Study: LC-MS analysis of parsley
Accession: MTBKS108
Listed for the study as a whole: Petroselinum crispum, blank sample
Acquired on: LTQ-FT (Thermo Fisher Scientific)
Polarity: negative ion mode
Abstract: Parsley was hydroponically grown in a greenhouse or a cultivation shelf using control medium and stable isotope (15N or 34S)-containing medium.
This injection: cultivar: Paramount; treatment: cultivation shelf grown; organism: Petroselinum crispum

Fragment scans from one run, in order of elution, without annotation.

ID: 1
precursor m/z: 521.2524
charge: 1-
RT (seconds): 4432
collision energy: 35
| m/z | intensidade |
| ----- | ----- |
| 164.0958 | 144 |
| 253.2761 | 123 |
| 260.2968 | 181 |
| 344.3095 | 101 |
| 387.4480 | 154 |
| 437.2885 | 201 |
| 441.3984 | 261 |
| 447.5096 | 467 |
| 449.2261 | 709 |
| 458.4842 | 518 |
| 461.4108 | 128 |
| 471.4108 | 165 |
| 475.0129 | 311 |
| 477.3641 | 976 |
| 482.9842 | 578 |
| 485.1054 | 532 |
| 486.3497 | 126 |
| 493.5095 | 529 |
| 503.4783 | 1000 |
| 504.1226 | 179 |
| 506.4153 | 218 |

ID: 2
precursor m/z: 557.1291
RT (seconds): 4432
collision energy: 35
| m/z | intensidade |
| ----- | ----- |
| 162.9978 | 45 |
| 226.1681 | 31 |
| 324.3206 | 22 |
| 332.1160 | 13 |
| 346.0695 | 115 |
| 405.1131 | 18 |
| 469.4148 | 15 |
| 471.3093 | 37 |
| 472.9606 | 18 |
| 511.3588 | 24 |
| 513.2160 | 1000 |
| 525.0507 | 28 |
| 538.3437 | 48 |
| 539.0336 | 28 |
| 540.2013 | 24 |
| 541.2219 | 16 |

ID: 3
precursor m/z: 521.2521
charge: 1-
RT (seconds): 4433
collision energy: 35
| m/z | intensidade |
| ----- | ----- |
| 187.9928 | 44 |
| 291.2084 | 71 |
| 339.0804 | 98 |
| 341.3021 | 29 |
| 363.2438 | 222 |
| 365.3448 | 207 |
| 367.3188 | 70 |
| 375.0508 | 122 |
| 399.9048 | 52 |
| 403.0407 | 101 |
| 405.7190 | 109 |
| 429.5029 | 131 |
| 458.0945 | 272 |
| 459.3542 | 58 |
| 475.4112 | 29 |
| 477.3907 | 117 |
| 485.0794 | 384 |
| 486.3776 | 71 |
| 489.3425 | 252 |
| 494.9622 | 99 |
| 501.2856 | 49 |
| 503.4951 | 1000 |

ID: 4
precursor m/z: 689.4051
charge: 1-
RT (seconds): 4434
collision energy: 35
| m/z | intensidade |
| ----- | ----- |
| 403.2646 | 147 |
| 446.9548 | 260 |
| 468.3046 | 224 |
| 472.3481 | 193 |
| 506.4066 | 578 |
| 549.3629 | 256 |
| 579.9291 | 358 |
| 583.0550 | 200 |
| 587.9600 | 357 |
| 598.3417 | 281 |
| 603.9088 | 311 |
| 616.5028 | 201 |
| 626.2216 | 365 |
| 644.5250 | 431 |
| 645.7438 | 263 |
| 646.8194 | 538 |
| 654.3766 | 244 |
| 658.4227 | 271 |
| 660.6196 | 223 |
| 672.2189 | 1000 |
| 672.9294 | 270 |
| 683.9583 | 172 |

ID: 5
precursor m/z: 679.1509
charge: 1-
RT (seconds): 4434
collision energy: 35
| m/z | intensidade |
| ----- | ----- |
| 635.3159 | 1000 |
| 647.5599 | 15 |

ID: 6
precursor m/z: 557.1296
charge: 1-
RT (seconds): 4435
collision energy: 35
| m/z | intensidade |
| ----- | ----- |
| 284.9037 | 43 |
| 346.1218 | 227 |
| 349.1100 | 21 |
| 390.4438 | 22 |
| 397.2430 | 23 |
| 440.4260 | 22 |
| 464.2867 | 11 |
| 469.4131 | 20 |
| 471.1933 | 34 |
| 479.5388 | 23 |
| 494.4129 | 13 |
| 495.7365 | 16 |
| 510.7623 | 50 |
| 513.1705 | 1000 |
| 515.4785 | 12 |
| 521.3170 | 53 |
| 524.8878 | 16 |
| 538.6050 | 21 |
| 539.4719 | 52 |
| 541.2687 | 25 |

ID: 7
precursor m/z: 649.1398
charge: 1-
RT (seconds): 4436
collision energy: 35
| m/z | intensidade |
| ----- | ----- |
| 224.8741 | 21 |
| 231.0886 | 24 |
| 325.3085 | 30 |
| 344.9330 | 15 |
| 432.0298 | 15 |
| 491.6989 | 15 |
| 531.1623 | 12 |
| 573.3124 | 14 |
| 575.4710 | 10 |
| 577.4704 | 20 |
| 602.5164 | 42 |
| 603.5111 | 27 |
| 605.3089 | 1000 |
| 612.9200 | 16 |
| 613.8033 | 19 |
| 616.3425 | 68 |
| 621.4775 | 11 |
| 627.2993 | 24 |
| 630.7634 | 42 |
| 631.5735 | 81 |

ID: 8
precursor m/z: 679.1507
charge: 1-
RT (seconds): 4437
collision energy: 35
| m/z | intensidade |
| ----- | ----- |
| 483.4067 | 12 |
| 632.3898 | 11 |
| 633.5485 | 20 |
| 635.3071 | 1000 |
| 651.5652 | 38 |
| 661.4865 | 21 |

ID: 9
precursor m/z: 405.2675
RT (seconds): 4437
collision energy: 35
| m/z | intensidade |
| ----- | ----- |
| 242.9314 | 14 |
| 256.9715 | 23 |
| 276.1055 | 11 |
| 323.1997 | 18 |
| 332.8245 | 16 |
| 359.2039 | 1000 |
| 361.2666 | 36 |
| 387.3230 | 145 |

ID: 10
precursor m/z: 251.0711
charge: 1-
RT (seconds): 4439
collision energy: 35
| m/z | intensidade |
| ----- | ----- |
| 145.1253 | 10 |
| 159.9742 | 8 |
| 165.0084 | 10 |
| 169.0181 | 10 |
| 179.1225 | 11 |
| 191.0049 | 7 |
| 207.1196 | 84 |
| 208.1787 | 52 |
| 209.0667 | 19 |
| 214.8044 | 17 |
| 222.1038 | 68 |
| 223.0439 | 45 |
| 224.1800 | 22 |
| 232.9521 | 51 |
| 235.1151 | 7 |
| 251.0734 | 1000 |

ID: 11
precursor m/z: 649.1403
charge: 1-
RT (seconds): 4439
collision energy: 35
| m/z | intensidade |
| ----- | ----- |
| 218.1608 | 13 |
| 251.1567 | 14 |
| 299.0676 | 12 |
| 308.2565 | 38 |
| 311.3868 | 13 |
| 321.0466 | 11 |
| 339.0801 | 28 |
| 341.0372 | 12 |
| 412.2836 | 35 |
| 467.4749 | 11 |
| 475.4633 | 10 |
| 477.4564 | 27 |
| 493.3592 | 10 |
| 513.4840 | 10 |
| 533.7407 | 30 |
| 576.7985 | 27 |
| 591.3264 | 31 |
| 602.2824 | 46 |
| 603.4036 | 15 |
| 605.2072 | 1000 |
| 612.5379 | 30 |
| 630.4125 | 18 |

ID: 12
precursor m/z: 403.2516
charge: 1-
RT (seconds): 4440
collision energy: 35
| m/z | intensidade |
| ----- | ----- |
| 158.8717 | 33 |
| 187.0484 | 25 |
| 216.1342 | 38 |
| 223.0290 | 22 |
| 230.9096 | 60 |
| 255.1992 | 48 |
| 275.2281 | 17 |
| 309.3840 | 19 |
| 327.0088 | 18 |
| 331.3504 | 40 |
| 339.3116 | 612 |
| 341.2849 | 50 |
| 345.1386 | 84 |
| 348.3614 | 23 |
| 357.2520 | 1000 |
| 367.1529 | 165 |
| 371.0704 | 320 |
| 374.7326 | 20 |
| 385.1619 | 273 |
| 387.2921 | 42 |
| 388.0585 | 61 |
| 399.1479 | 19 |

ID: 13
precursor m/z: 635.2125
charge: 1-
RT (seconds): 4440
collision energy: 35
| m/z | intensidade |
| ----- | ----- |
| 284.0958 | 116 |
| 299.1791 | 328 |
| 313.2496 | 43 |
| 384.1677 | 135 |
| 389.2813 | 84 |
| 398.8010 | 55 |
| 401.0240 | 68 |
| 411.2206 | 82 |
| 415.2449 | 51 |
| 416.0590 | 355 |
| 425.1054 | 49 |
| 469.1678 | 213 |
| 471.2789 | 47 |
| 491.2654 | 1000 |
| 501.1786 | 176 |
| 519.2403 | 85 |
| 571.3032 | 530 |
| 575.3839 | 88 |
| 588.8906 | 46 |
| 593.3021 | 105 |
| 603.2755 | 897 |
| 617.5179 | 70 |

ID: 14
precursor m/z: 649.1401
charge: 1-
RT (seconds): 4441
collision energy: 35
| m/z | intensidade |
| ----- | ----- |
| 295.9783 | 11 |
| 297.0982 | 24 |
| 298.2135 | 48 |
| 341.2307 | 12 |
| 343.3422 | 16 |
| 358.3960 | 16 |
| 376.9987 | 14 |
| 421.1298 | 32 |
| 445.4958 | 13 |
| 481.4557 | 18 |
| 504.8249 | 12 |
| 548.1549 | 14 |
| 558.7800 | 21 |
| 565.1133 | 52 |
| 567.8638 | 12 |
| 589.3914 | 50 |
| 593.1977 | 14 |
| 602.3882 | 18 |
| 603.4135 | 27 |
| 605.2441 | 1000 |
| 613.1808 | 22 |
| 631.3903 | 20 |

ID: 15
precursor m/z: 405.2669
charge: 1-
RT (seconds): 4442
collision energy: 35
| m/z | intensidade |
| ----- | ----- |
| 233.2901 | 17 |
| 238.9118 | 16 |
| 249.0388 | 13 |
| 320.0485 | 24 |
| 341.4006 | 237 |
| 359.2193 | 1000 |
| 361.0988 | 36 |
| 369.3612 | 31 |
| 373.3009 | 10 |
| 385.3304 | 11 |
| 387.2151 | 45 |

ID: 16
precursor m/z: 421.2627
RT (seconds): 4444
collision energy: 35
| m/z | intensidade |
| ----- | ----- |
| 152.8047 | 30 |
| 229.1806 | 67 |
| 247.1327 | 63 |
| 248.0198 | 44 |
| 257.1992 | 27 |
| 275.2711 | 168 |
| 305.3107 | 33 |
| 325.3065 | 572 |
| 339.2714 | 347 |
| 341.3813 | 103 |
| 343.0685 | 150 |
| 349.3911 | 90 |
| 351.4077 | 26 |
| 353.1105 | 34 |
| 357.2279 | 1000 |
| 361.2484 | 88 |
| 375.4203 | 311 |
| 377.2129 | 114 |
| 378.0855 | 64 |
| 390.9060 | 88 |
| 415.2311 | 44 |
| 417.4722 | 25 |

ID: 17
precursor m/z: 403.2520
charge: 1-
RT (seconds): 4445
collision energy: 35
| m/z | intensidade |
| ----- | ----- |
| 135.1266 | 27 |
| 171.1255 | 81 |
| 209.0696 | 22 |
| 230.9980 | 208 |
| 235.2245 | 36 |
| 237.1658 | 36 |
| 271.2058 | 23 |
| 315.2838 | 78 |
| 317.2992 | 34 |
| 319.1526 | 29 |
| 335.3660 | 38 |
| 339.2317 | 809 |
| 353.6575 | 22 |
| 357.1294 | 1000 |
| 358.0854 | 34 |
| 359.1546 | 30 |
| 369.3708 | 59 |
| 371.0983 | 589 |
| 375.1582 | 46 |
| 385.3482 | 199 |
| 387.4474 | 121 |
| 388.2503 | 26 |

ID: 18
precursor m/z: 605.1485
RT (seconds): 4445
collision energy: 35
| m/z | intensidade |
| ----- | ----- |
| 181.8682 | 11 |
| 196.9762 | 19 |
| 269.0562 | 1000 |
| 311.0624 | 40 |
| 329.1918 | 12 |
| 341.3684 | 21 |
| 367.7786 | 19 |
| 443.3954 | 106 |
| 444.3463 | 12 |
| 455.2631 | 22 |
| 473.2108 | 325 |
| 528.8821 | 22 |
| 533.4970 | 14 |
| 545.1859 | 413 |
| 558.9554 | 19 |
| 560.5272 | 10 |
| 563.2883 | 737 |
| 564.5253 | 14 |
| 586.5294 | 11 |
| 587.5508 | 49 |

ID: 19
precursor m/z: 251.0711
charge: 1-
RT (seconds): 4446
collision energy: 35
| m/z | intensidade |
| ----- | ----- |
| 82.0020 | 225 |
| 124.0195 | 36 |
| 150.1500 | 404 |
| 162.2027 | 77 |
| 163.9508 | 74 |
| 165.9884 | 304 |
| 180.0685 | 239 |
| 194.1069 | 266 |
| 196.1640 | 236 |
| 207.1725 | 132 |
| 208.1438 | 631 |
| 209.1282 | 615 |
| 223.0779 | 1000 |
| 224.0385 | 833 |
| 234.0163 | 187 |

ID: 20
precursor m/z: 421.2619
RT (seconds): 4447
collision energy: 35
| m/z | intensidade |
| ----- | ----- |
| 214.1346 | 47 |
| 243.1689 | 20 |
| 268.9971 | 28 |
| 270.8638 | 25 |
| 295.2695 | 24 |
| 303.3081 | 30 |
| 304.0672 | 32 |
| 315.2480 | 53 |
| 323.1434 | 78 |
| 325.2344 | 504 |
| 332.3356 | 43 |
| 337.2213 | 29 |
| 339.3694 | 453 |
| 341.3789 | 103 |
| 347.2391 | 80 |
| 357.3677 | 1000 |
| 375.2379 | 623 |
| 376.2668 | 59 |
| 385.2586 | 117 |
| 386.1846 | 212 |
| 393.4460 | 35 |
| 403.0542 | 469 |

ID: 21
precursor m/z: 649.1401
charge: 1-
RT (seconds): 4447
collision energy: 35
| m/z | intensidade |
| ----- | ----- |
| 382.2250 | 125 |
| 397.7563 | 45 |
| 413.4993 | 79 |
| 439.0798 | 128 |
| 449.5259 | 32 |
| 477.6615 | 46 |
| 481.3741 | 85 |
| 504.2790 | 137 |
| 511.4976 | 120 |
| 520.1537 | 99 |
| 588.3007 | 63 |
| 591.7698 | 48 |
| 598.5167 | 111 |
| 604.7242 | 65 |
| 605.5257 | 251 |
| 606.3108 | 1000 |
| 607.9167 | 47 |
| 611.1940 | 125 |
| 622.2640 | 33 |
| 626.8242 | 172 |
| 631.3234 | 208 |
| 632.3785 | 32 |

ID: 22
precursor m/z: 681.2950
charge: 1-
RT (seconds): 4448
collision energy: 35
| m/z | intensidade |
| ----- | ----- |
| 289.2126 | 73 |
| 315.1885 | 35 |
| 428.0526 | 34 |
| 455.2717 | 31 |
| 466.9277 | 31 |
| 473.4063 | 62 |
| 492.9744 | 23 |
| 509.1944 | 312 |
| 521.2377 | 68 |
| 532.9554 | 56 |
| 551.0886 | 1000 |
| 582.3467 | 27 |
| 591.1271 | 48 |
| 593.0679 | 925 |
| 597.2825 | 22 |
| 634.8801 | 317 |
| 637.3381 | 321 |
| 643.4916 | 24 |
| 644.7717 | 73 |
| 650.6607 | 94 |
| 660.6424 | 52 |
| 663.4290 | 62 |

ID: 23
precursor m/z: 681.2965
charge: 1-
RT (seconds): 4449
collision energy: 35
| m/z | intensidade |
| ----- | ----- |
| 251.1442 | 40 |
| 257.2066 | 23 |
| 354.7831 | 16 |
| 357.7173 | 28 |
| 422.0756 | 83 |
| 425.2097 | 30 |
| 466.8708 | 49 |
| 475.1511 | 19 |
| 491.1841 | 62 |
| 493.5934 | 17 |
| 509.1041 | 426 |
| 533.3150 | 19 |
| 551.0290 | 1000 |
| 593.1248 | 702 |
| 595.3939 | 31 |
| 607.1445 | 16 |
| 614.8387 | 25 |
| 621.4560 | 17 |
| 635.2326 | 119 |
| 637.1225 | 357 |
| 644.7443 | 23 |
| 648.7590 | 16 |

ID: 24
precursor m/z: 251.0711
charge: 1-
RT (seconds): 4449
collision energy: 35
| m/z | intensidade |
| ----- | ----- |
| 96.0601 | 174 |
| 112.9182 | 71 |
| 147.8962 | 147 |
| 161.9552 | 92 |
| 180.0202 | 132 |
| 203.8153 | 122 |
| 207.2460 | 688 |
| 208.1458 | 765 |
| 209.1455 | 1000 |
| 209.9860 | 139 |
| 222.0065 | 258 |
| 224.2599 | 189 |
| 233.2005 | 288 |
| 234.1376 | 53 |

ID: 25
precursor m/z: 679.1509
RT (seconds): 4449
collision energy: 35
| m/z | intensidade |
| ----- | ----- |
| 261.3207 | 13 |
| 277.1858 | 11 |
| 289.2105 | 11 |
| 403.0455 | 31 |
| 483.2719 | 25 |
| 487.5611 | 10 |
| 545.2009 | 21 |
| 598.9333 | 13 |
| 617.6166 | 16 |
| 624.2181 | 25 |
| 632.8484 | 11 |
| 633.8726 | 27 |
| 635.3401 | 1000 |
| 648.7764 | 19 |
| 660.6797 | 30 |
| 661.6022 | 49 |

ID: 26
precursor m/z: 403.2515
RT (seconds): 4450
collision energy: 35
| m/z | intensidade |
| ----- | ----- |
| 149.0295 | 25 |
| 170.9371 | 134 |
| 201.1649 | 30 |
| 205.2255 | 25 |
| 230.9741 | 244 |
| 247.1240 | 26 |
| 289.1347 | 29 |
| 295.0001 | 103 |
| 319.0961 | 55 |
| 327.0519 | 31 |
| 334.2805 | 28 |
| 339.2244 | 912 |
| 343.3467 | 37 |
| 357.1603 | 1000 |
| 359.9090 | 46 |
| 367.1272 | 36 |
| 371.0912 | 468 |
| 385.2088 | 384 |
| 387.3535 | 54 |
| 388.4515 | 135 |
| 396.8624 | 35 |
| 399.3451 | 29 |

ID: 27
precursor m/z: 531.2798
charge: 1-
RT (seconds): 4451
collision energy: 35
| m/z | intensidade |
| ----- | ----- |
| 168.9935 | 27 |
| 219.1402 | 62 |
| 237.0415 | 15 |
| 246.9007 | 16 |
| 249.1927 | 623 |
| 253.0986 | 81 |
| 330.8771 | 79 |
| 410.3930 | 20 |
| 414.7576 | 17 |
| 425.4371 | 52 |
| 433.4597 | 27 |
| 454.7798 | 16 |
| 456.7575 | 17 |
| 475.3052 | 20 |
| 479.7805 | 18 |
| 485.0840 | 1000 |
| 487.2775 | 49 |
| 488.2278 | 24 |
| 496.3038 | 98 |
| 512.0311 | 32 |
| 513.4813 | 22 |
| 516.9271 | 27 |

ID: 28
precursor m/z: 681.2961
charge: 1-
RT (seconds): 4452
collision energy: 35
| m/z | intensidade |
| ----- | ----- |
| 253.1907 | 21 |
| 283.0303 | 37 |
| 293.2914 | 15 |
| 341.4203 | 13 |
| 343.0869 | 17 |
| 356.2631 | 26 |
| 425.2817 | 18 |
| 448.8565 | 25 |
| 491.2318 | 52 |
| 499.2165 | 12 |
| 509.2310 | 542 |
| 532.7397 | 40 |
| 550.5109 | 126 |
| 551.1567 | 906 |
| 593.1155 | 1000 |
| 597.3214 | 18 |
| 617.7020 | 15 |
| 635.0914 | 321 |
| 636.4037 | 34 |
| 637.4134 | 312 |
| 639.3100 | 29 |
| 663.4409 | 57 |

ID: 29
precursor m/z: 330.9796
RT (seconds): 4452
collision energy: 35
| m/z | intensidade |
| ----- | ----- |
| 180.9899 | 69 |
| 185.0837 | 12 |
| 200.1410 | 12 |
| 216.1230 | 28 |
| 227.0816 | 23 |
| 234.9881 | 36 |
| 243.1555 | 50 |
| 261.2402 | 24 |
| 285.1337 | 198 |
| 287.3541 | 15 |
| 299.3108 | 15 |
| 300.2480 | 33 |
| 301.3187 | 15 |
| 313.2347 | 1000 |
| 314.2008 | 26 |

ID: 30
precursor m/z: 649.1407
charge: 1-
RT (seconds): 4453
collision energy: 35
| m/z | intensidade |
| ----- | ----- |
| 287.1350 | 23 |
| 310.0172 | 40 |
| 311.3396 | 28 |
| 369.0663 | 40 |
| 422.1461 | 65 |
| 448.2543 | 68 |
| 456.4269 | 51 |
| 507.8438 | 35 |
| 528.6223 | 58 |
| 538.1884 | 33 |
| 548.2175 | 58 |
| 554.3226 | 29 |
| 570.4439 | 63 |
| 580.0661 | 28 |
| 582.3130 | 42 |
| 591.2208 | 23 |
| 603.3069 | 127 |
| 604.9788 | 44 |
| 606.3963 | 1000 |
| 613.8904 | 59 |
| 617.5007 | 37 |
| 632.5174 | 187 |
